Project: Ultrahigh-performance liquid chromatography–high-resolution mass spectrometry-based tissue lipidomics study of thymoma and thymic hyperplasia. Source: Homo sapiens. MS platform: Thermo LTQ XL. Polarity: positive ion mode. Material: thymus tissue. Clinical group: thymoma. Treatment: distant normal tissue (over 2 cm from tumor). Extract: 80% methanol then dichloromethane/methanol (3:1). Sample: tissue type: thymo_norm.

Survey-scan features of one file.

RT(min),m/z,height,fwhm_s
9.00,766.350,5.9e3,8
9.00,196.736,5.6e3,26
9.02,810.640,4.7e4,15
9.02,810.671,2.2e4,12
9.02,760.875,1.3e4,11
9.02,198.700,1.2e4,5
9.02,760.287,1.1e4,16
9.02,761.422,1.1e4,15
9.02,771.571,1.1e4,15
9.02,760.961,1.0e4,16
9.02,761.287,9.4e3,13
9.02,810.500,9.1e3,10
9.02,761.013,8.5e3,17
9.02,761.194,8.1e3,5
9.02,810.482,7.8e3,11
9.03,760.483,4.0e4,14
9.03,760.501,3.9e4,14
9.03,196.816,2.8e4,17
9.03,794.568,1.8e4,15
9.03,760.380,1.4e4,7
9.03,734.620,1.2e4,6
9.03,196.251,7.7e3,13
9.03,754.886,5.3e3,14
9.03,196.813,5.0e3,9
9.05,760.729,1.9e4,17
9.05,273.493,1.8e4,9
9.05,202.652,1.4e4,14
9.05,794.815,1.2e4,25
9.05,761.742,8.5e3,14
9.05,926.565,8.5e3,17
9.05,760.301,8.2e3,15
9.05,760.939,8.1e3,6
9.05,944.538,6.9e3,18
9.05,784.568,6.7e3,16
9.05,763.274,4.8e3,10
9.06,760.668,4.4e4,14
9.06,763.609,2.5e4,17
9.06,795.570,1.7e4,18
9.06,759.634,1.5e4,7
9.06,198.707,1.4e4,21
9.06,565.537,1.2e4,5
9.06,760.908,9.9e3,6
9.06,761.388,8.8e3,11
9.06,762.725,7.9e3,8
9.06,1175.357,7.8e3,15
9.06,707.577,6.3e3,9
9.06,761.127,5.8e3,16
9.06,762.814,5.3e3,15
9.08,810.629,6.6e4,11
9.08,810.570,5.3e4,10
9.08,760.671,3.2e4,7
9.08,760.789,1.8e4,9
9.08,810.525,1.6e4,7
9.08,786.643,1.4e4,6
9.08,198.703,1.3e4,5
9.08,762.567,1.3e4,6
9.08,760.814,9.0e3,9
9.08,761.295,8.0e3,14
9.08,202.903,7.7e3,13
9.08,820.619,6.5e3,8
9.08,916.545,5.6e3,11
9.09,810.704,8.4e3,6
9.09,760.980,6.5e3,6
9.11,429.346,8.2e3,8
9.11,839.623,6.5e3,12
9.11,618.256,6.4e3,8
9.12,790.609,1.1e4,11
9.12,609.591,7.5e3,7
9.12,143.154,5.6e3,20
9.14,760.559,8.4e4,7
9.14,783.635,4.4e4,14
9.14,796.618,2.0e4,13
9.14,702.541,1.9e4,12
9.14,811.561,1.2e4,16
9.14,812.541,8.7e3,23
9.15,784.584,7.8e3,14
9.15,933.622,7.4e3,14
9.15,927.573,5.5e3,9
9.15,812.576,4.9e3,10
9.17,728.558,5.6e3,14
9.18,786.525,1.2e4,12
9.18,760.468,9.3e3,6
9.18,734.592,6.7e3,9
9.20,932.618,1.4e4,12
9.20,782.604,7.2e3,19
9.25,809.650,3.8e4,16
9.25,608.523,2.9e4,15
9.25,786.626,2.1e4,8
9.25,125.107,1.6e4,13
9.25,141.113,8.2e3,17
9.25,862.629,6.7e3,26
9.28,436.341,3.3e4,14
9.28,636.555,1.7e4,12
9.28,746.568,1.0e4,17
9.28,550.553,8.1e3,13
9.30,567.552,7.0e3,12
9.30,907.606,5.0e3,16
9.32,429.404,5.0e4,14
9.32,708.510,3.3e4,17
9.32,130.158,1.8e4,21
